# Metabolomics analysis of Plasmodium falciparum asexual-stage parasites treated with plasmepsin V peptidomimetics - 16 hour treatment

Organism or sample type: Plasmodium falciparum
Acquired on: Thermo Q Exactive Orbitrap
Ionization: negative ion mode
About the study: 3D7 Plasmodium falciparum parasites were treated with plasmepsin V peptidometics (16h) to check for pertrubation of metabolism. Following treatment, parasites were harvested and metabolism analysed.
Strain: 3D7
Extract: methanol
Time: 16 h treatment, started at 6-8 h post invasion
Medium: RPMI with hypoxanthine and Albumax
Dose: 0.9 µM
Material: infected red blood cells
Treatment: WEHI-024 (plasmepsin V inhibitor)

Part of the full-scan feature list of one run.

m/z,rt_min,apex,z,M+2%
535.311,10.25,7.3e4,-,-
227.166,10.25,5.3e4,-,-
388.117,10.25,5.3e4,-,-
170.080,10.27,1.0e5,-,-
202.109,10.27,4.8e4,-,-
788.898,10.28,1.2e5,-,-
214.070,10.28,8.8e4,-,-
239.140,10.28,6.4e4,-,-
436.437,10.28,5.7e4,-,-
894.860,10.30,6.8e4,-,-
555.988,10.30,5.5e4,-,-
618.958,10.31,8.8e4,-,-
160.098,10.31,7.5e4,-,-
744.931,10.31,6.8e4,-,-
204.088,10.31,6.5e4,-,-
1190.768,10.31,4.9e4,-,-
264.109,10.33,6.7e4,-,-
196.062,10.33,5.8e4,-,-
534.006,10.33,5.6e4,-,-
489.303,10.34,1.5e5,1,-
348.092,10.34,1.2e5,-,-
158.119,10.34,6.5e4,-,-
629.949,10.34,6.3e4,-,-
306.077,10.34,6.3e4,-,-
233.103,10.36,8.0e4,-,-
766.916,10.38,1.3e5,-,-
738.006,10.38,1.1e5,-,-
199.171,10.38,9.4e4,-,-
566.479,10.38,6.9e4,-,-
450.023,10.38,6.8e4,-,-
156.943,10.38,6.6e4,-,-
696.019,10.39,1.5e5,-,-
577.468,10.39,7.6e4,-,-
294.179,10.41,7.5e4,-,-
707.008,10.41,7.0e4,-,-
101.735,10.41,4.2e4,-,-
661.951,10.42,6.6e4,-,-
541.135,10.44,1.2e5,-,-
654.026,10.44,8.7e4,-,-
630.178,10.44,8.2e4,-,-
991.166,10.44,4.4e4,-,-
144.970,10.44,4.2e4,-,-
685.026,10.45,1.7e5,-,-
249.055,10.45,8.6e4,-,-
569.265,10.45,7.8e4,-,-
793.082,10.47,1.1e5,-,-
590.053,10.47,7.5e4,-,-
144.982,10.47,5.5e4,-,-
185.112,10.47,5.4e4,-,-
500.172,10.47,4.2e4,-,-
344.059,10.48,2.1e5,-,-
301.062,10.48,2.0e5,-,-
93.973,10.48,1.6e5,-,-
321.074,10.48,1.2e5,-,-
235.075,10.48,1.2e5,-,-
101.735,10.48,5.0e4,-,-
225.173,10.48,5.0e4,-,-
93.970,10.48,4.8e4,-,-
188.948,10.48,4.7e4,-,-
751.093,10.48,4.5e4,-,-
345.052,10.48,4.4e4,-,-
757.256,10.50,2.1e5,-,-
762.085,10.50,1.4e5,-,-
779.238,10.50,1.4e5,1,-
184.098,10.50,1.3e5,-,-
762.586,10.50,5.5e4,-,-
815.067,10.51,2.4e5,-,-
387.046,10.51,2.4e5,-,-
731.085,10.51,2.2e5,-,-
448.180,10.51,2.1e5,-,-
647.102,10.51,2.0e5,-,-
863.220,10.51,1.8e5,1,-
136.007,10.51,1.7e5,-,-
969.183,10.51,1.7e5,-,-
687.121,10.51,1.1e5,-,-
259.129,10.53,2.3e5,-,-
735.273,10.53,1.3e5,-,-
304.066,10.53,1.3e5,-,-
581.155,10.53,1.3e5,-,-
773.078,10.53,9.5e4,-,-
101.736,10.53,7.1e4,-,-
692.433,10.54,2.3e5,-,-
463.260,10.54,1.9e5,-,-
885.200,10.54,1.6e5,-,-
899.048,10.54,1.1e5,-,-
322.069,10.54,4.8e4,-,-
643.034,10.56,1.7e5,-,-
406.034,10.56,1.6e5,-,-
753.068,10.56,1.2e5,-,-
685.527,10.56,8.2e4,-,-
945.109,10.56,5.3e4,-,-
921.031,10.58,1.4e5,-,-
837.050,10.58,1.1e5,-,-
512.993,10.58,1.0e5,-,-
325.185,10.58,8.9e4,-,-
738.007,10.58,8.9e4,-,-
749.003,10.58,8.7e4,-,-
816.068,10.58,8.5e4,-,-
632.044,10.59,1.2e5,-,-
523.985,10.59,8.7e4,-,-
233.104,10.59,7.3e4,-,-
239.140,10.59,7.0e4,-,-
1026.996,10.59,6.8e4,-,-
565.975,10.61,2.3e5,-,-
146.046,10.61,1.2e5,-,-
577.969,10.61,9.6e4,-,-
713.476,10.61,8.7e4,-,-
894.860,10.61,7.0e4,-,-
661.953,10.61,6.1e4,-,-
543.992,10.61,6.1e4,-,-
319.096,10.61,4.2e4,-,-
696.516,10.62,6.9e4,-,-
649.956,10.62,4.7e4,-,-
682.933,10.64,1.7e5,-,-
435.935,10.64,1.5e5,-,-
638.969,10.64,1.4e5,-,-
618.958,10.64,1.1e5,-,-
788.897,10.64,1.1e5,-,-
477.927,10.64,9.9e4,-,-
616.988,10.64,7.9e4,-,-
629.949,10.64,7.8e4,-,-
596.969,10.64,5.6e4,-,-
577.468,10.64,4.6e4,-,-
699.481,10.64,4.3e4,-,-
502.000,10.65,8.5e4,-,-
519.917,10.65,6.9e4,-,-
744.932,10.65,6.5e4,-,-
569.265,10.65,6.1e4,-,-
555.987,10.65,5.8e4,-,-
678.866,10.65,5.6e4,-,-
720.842,10.65,4.5e4,-,-
490.306,10.65,4.5e4,-,-
647.864,10.65,4.4e4,-,-
1190.768,10.65,4.2e4,-,-
189.943,10.67,1.2e5,-,-
466.935,10.67,9.1e4,-,-
489.419,10.67,7.0e4,2,-
123.971,10.67,5.5e4,-,-
761.482,10.67,5.1e4,-,-
227.202,10.67,4.8e4,-,-
652.787,10.68,1.3e5,-,-
700.847,10.68,6.9e4,-,-
284.268,10.68,5.6e4,-,-
753.830,10.68,5.3e4,-,-
207.953,10.68,4.9e4,-,-
456.433,10.68,4.6e4,-,-
570.169,10.70,5.0e4,-,-
354.171,10.70,4.9e4,-,-
535.312,10.70,4.6e4,-,-
146.980,10.70,4.2e4,-,-
185.971,10.72,6.3e4,-,-
1116.640,10.73,4.3e4,-,-
96.970,10.75,5.3e4,-,-
190.944,10.75,5.0e4,-,-
623.913,10.75,4.5e4,-,-
229.935,10.76,7.1e4,-,-
526.835,10.76,6.0e4,-,-
144.030,10.76,4.9e4,-,-
116.072,10.78,9.8e4,-,-
560.317,10.78,4.2e4,-,-
411.983,10.80,7.0e4,-,-
447.981,10.80,5.9e4,-,-
689.337,10.80,4.9e4,-,-
283.164,10.81,1.1e5,-,-
391.439,10.81,9.1e4,-,-
119.035,10.81,7.1e4,-,-
659.909,10.81,6.4e4,-,-
246.942,10.81,6.1e4,-,-
553.945,10.83,1.0e5,-,-
96.988,10.83,7.6e4,-,-
593.936,10.83,6.5e4,-,-
709.334,10.83,4.5e4,-,-
871.840,10.83,4.1e4,-,-
382.173,10.84,9.3e4,1,-
487.973,10.84,7.9e4,-,-
215.065,10.84,7.1e4,-,-
526.831,10.84,6.0e4,-,-
444.420,10.84,5.7e4,-,-
516.330,10.86,1.6e5,-,-
613.801,10.86,9.3e4,1,-
424.425,10.86,5.2e4,-,-
656.352,10.86,4.3e4,-,-
848.285,10.86,4.2e4,-,-
288.157,10.88,1.7e5,-,-
440.887,10.88,1.1e5,-,-
590.815,10.88,1.1e5,-,-
245.114,10.88,5.4e4,-,-
742.318,10.88,5.4e4,-,-
230.936,10.88,5.2e4,-,-
762.316,10.88,4.9e4,-,-
145.971,10.88,4.7e4,-,-
169.098,10.89,1.0e5,-,-
305.082,10.89,4.9e4,-,-
100.979,10.89,4.1e4,-,-
146.966,10.91,1.7e5,-,-
176.002,10.91,1.0e5,-,-
686.281,10.91,4.6e4,-,-
401.370,10.92,1.4e5,-,-
1036.655,10.92,1.4e5,-,-
632.795,10.92,1.3e5,-,-
348.888,10.92,8.6e4,-,-
685.779,10.94,1.5e5,-,-
674.798,10.94,6.7e4,-,-
864.722,10.94,5.0e4,-,-
580.315,10.94,4.7e4,-,-
663.807,10.94,4.6e4,-,-
705.800,10.94,4.6e4,-,-
91.639,10.94,4.2e4,-,-
654.790,10.96,1.1e5,-,-
791.744,10.96,1.0e5,-,-
336.897,10.96,1.0e5,-,-
526.837,10.96,9.8e4,-,-
143.916,10.96,9.5e4,-,-
696.778,10.96,7.6e4,-,-
101.981,10.96,7.5e4,-,-
877.708,10.96,7.1e4,1,-
485.852,10.96,4.5e4,1,-
389.877,10.97,1.7e5,-,-
1014.674,10.97,1.6e5,-,-
402.872,10.97,8.0e4,-,-
643.797,10.97,5.8e4,-,-
495.841,10.97,5.1e4,-,-
613.300,10.97,5.0e4,-,-
368.384,10.99,1.1e5,2,-
431.868,10.99,1.0e5,-,-
462.869,10.99,9.9e4,-,-
802.745,10.99,9.4e4,-,-
453.850,10.99,9.2e4,-,-
970.687,10.99,6.9e4,-,-
983.673,10.99,5.1e4,-,-
515.851,10.99,4.8e4,-,-
886.728,10.99,4.4e4,-,-
557.843,10.99,4.4e4,-,-
559.815,11.00,1.9e5,-,-
314.900,11.00,1.3e5,-,-
844.728,11.00,9.6e4,-,-
335.900,11.00,8.7e4,-,-
897.707,11.00,7.6e4,-,-
601.806,11.00,6.5e4,-,-
537.832,11.00,5.1e4,-,-
683.442,11.00,4.8e4,-,-
185.112,11.00,4.3e4,-,-
665.779,11.02,2.0e5,-,-
579.812,11.02,2.0e5,-,-
738.759,11.02,1.4e5,-,-
771.745,11.02,1.0e5,-,-
295.907,11.02,9.3e4,-,-
1098.656,11.02,7.1e4,-,-
348.388,11.04,1.3e5,-,-
568.834,11.04,9.0e4,-,-
450.842,11.04,6.3e4,-,-
760.756,11.04,4.8e4,-,-
908.710,11.05,1.5e5,-,-
356.904,11.05,1.4e5,-,-
526.832,11.05,8.9e4,-,-
473.860,11.05,7.8e4,-,-
621.817,11.05,5.9e4,-,-
116.935,11.05,5.4e4,-,-
610.825,11.05,5.1e4,-,-
303.909,11.05,4.3e4,-,-
442.863,11.07,4.3e4,-,-
171.066,11.09,5.5e4,-,-
420.878,11.10,4.2e4,-,-
751.298,11.12,4.8e4,-,-
677.868,11.13,4.5e4,-,-
465.937,11.15,7.0e4,-,-
319.077,11.15,6.4e4,-,-
698.315,11.15,4.2e4,-,-
758.756,11.17,8.7e4,-,-
400.416,11.17,4.4e4,-,-
232.026,11.18,2.3e5,-,-
141.013,11.18,4.2e4,-,-
170.997,11.21,9.5e4,-,-
571.901,11.21,7.6e4,-,-
505.929,11.21,6.8e4,-,-
577.328,11.23,7.0e4,1,-
265.057,11.25,7.6e4,-,-
363.120,11.26,5.1e4,-,-
436.993,11.28,8.1e4,-,-
331.029,11.28,7.7e4,-,-
476.986,11.28,5.3e4,1,-
320.903,11.28,4.1e4,-,-
418.931,11.29,1.1e5,-,-
385.945,11.29,9.7e4,2,-
438.927,11.29,8.2e4,2,-
542.957,11.29,6.5e4,-,-
371.021,11.29,5.8e4,1,-
225.065,11.31,2.0e5,1,-
232.083,11.31,1.9e5,1,-
365.949,11.33,8.6e4,2,-
423.152,11.33,5.0e4,-,-
524.896,11.33,5.0e4,-,-
303.909,11.33,4.3e4,-,-
471.913,11.34,9.5e4,-,-
295.406,11.34,6.1e4,-,-
185.093,11.38,7.2e4,-,-
249.055,11.38,4.6e4,-,-
116.929,11.42,2.2e5,-,-
203.103,11.42,6.1e4,-,-
408.855,11.42,5.4e4,-,-
503.824,11.42,4.5e4,-,-
94.981,11.44,2.0e5,-,-
168.050,11.44,1.0e5,-,-
325.904,11.46,4.4e4,-,-
215.104,11.50,8.5e4,-,-
196.109,11.54,1.9e5,1,-
621.816,11.54,4.4e4,-,-
302.074,11.59,6.9e4,-,-
355.873,11.59,6.4e4,-,-
210.081,11.59,4.9e4,-,-
163.061,11.60,1.3e5,-,-
344.878,11.60,1.2e5,-,-
311.892,11.60,1.0e5,-,-
397.860,11.60,1.0e5,-,-
137.036,11.60,9.1e4,-,-
222.098,11.62,2.5e5,-,-
364.874,11.62,1.0e5,-,-
196.062,11.62,4.2e4,-,-
695.878,11.62,4.2e4,-,-
417.857,11.63,8.3e4,-,-
224.166,11.65,8.1e4,-,-
589.912,11.65,7.2e4,-,-
450.842,11.65,6.1e4,-,-
339.200,11.65,4.2e4,-,-
189.088,11.67,5.6e4,-,-
483.947,11.68,8.3e4,-,-
717.921,11.68,5.0e4,-,-
350.103,11.70,6.8e4,-,-
258.909,11.70,5.4e4,-,-
629.905,11.70,5.0e4,-,-
375.869,11.70,4.1e4,-,-
589.974,11.76,4.4e4,-,-
119.035,11.78,1.7e5,-,-
220.083,11.80,1.7e5,-,-
238.913,11.80,7.5e4,-,-
100.040,11.81,6.0e4,-,-
373.885,11.81,4.4e4,-,-
128.072,11.83,1.1e5,-,-
456.834,11.83,4.5e4,-,-
522.806,11.83,4.2e4,-,-
126.905,11.84,5.9e4,-,-
291.895,11.88,1.4e5,-,-
611.957,11.88,7.9e4,-,-
254.068,11.94,9.0e4,-,-
436.845,11.94,4.6e4,-,-
527.973,11.96,4.7e4,-,-
417.975,11.97,1.1e5,-,-
105.019,11.97,9.7e4,-,-
500.817,12.01,7.6e4,-,-
434.843,12.01,7.2e4,-,-
523.939,12.02,4.4e4,-,-
201.125,12.04,1.3e5,-,-
227.167,12.04,4.7e4,-,-
129.019,12.07,8.4e4,-,-
156.064,12.07,7.7e4,-,-
350.870,12.07,7.3e4,-,-
539.929,12.07,5.1e4,-,-
264.909,12.07,4.6e4,-,-
312.011,12.09,2.2e5,-,-
200.056,12.09,8.9e4,-,-
416.842,12.09,8.6e4,-,-
356.001,12.10,5.8e4,-,-
398.130,12.10,4.2e4,-,-
377.983,12.12,1.6e5,-,-
245.114,12.12,8.3e4,-,-
209.067,12.12,5.9e4,-,-
115.004,12.14,6.6e4,-,-
505.991,12.14,6.0e4,-,-
199.023,12.15,1.3e5,-,-
169.012,12.15,4.5e4,-,-
157.051,12.17,5.1e4,-,-
112.986,12.17,5.0e4,-,-
224.056,12.18,1.2e5,-,-
577.904,12.23,6.6e4,-,-
643.878,12.23,5.5e4,-,-
154.049,12.25,9.3e4,-,-
139.040,12.25,5.9e4,-,-
291.092,12.27,1.8e5,-,-
629.378,12.28,1.0e5,-,-
272.018,12.28,6.8e4,-,-
425.933,12.28,4.9e4,-,-
325.985,12.30,1.9e5,-,-
365.977,12.30,1.7e5,1,-
537.913,12.30,1.3e5,-,-
515.931,12.30,4.4e4,-,-
431.949,12.31,1.8e5,1,-
222.039,12.31,9.9e4,1,-
198.039,12.31,8.0e4,-,-
128.035,12.31,7.6e4,-,-
566.393,12.31,7.2e4,1,-
251.101,12.33,1.4e5,1,-
471.942,12.33,1.1e5,-,-
516.332,12.35,6.5e4,-,-
260.013,12.35,6.3e4,-,-
359.960,12.35,5.1e4,-,-
533.253,12.35,4.9e4,-,-
120.046,12.35,4.4e4,-,-
409.967,12.38,5.8e4,-,-
316.045,12.38,5.2e4,-,-
465.924,12.38,4.8e4,-,-
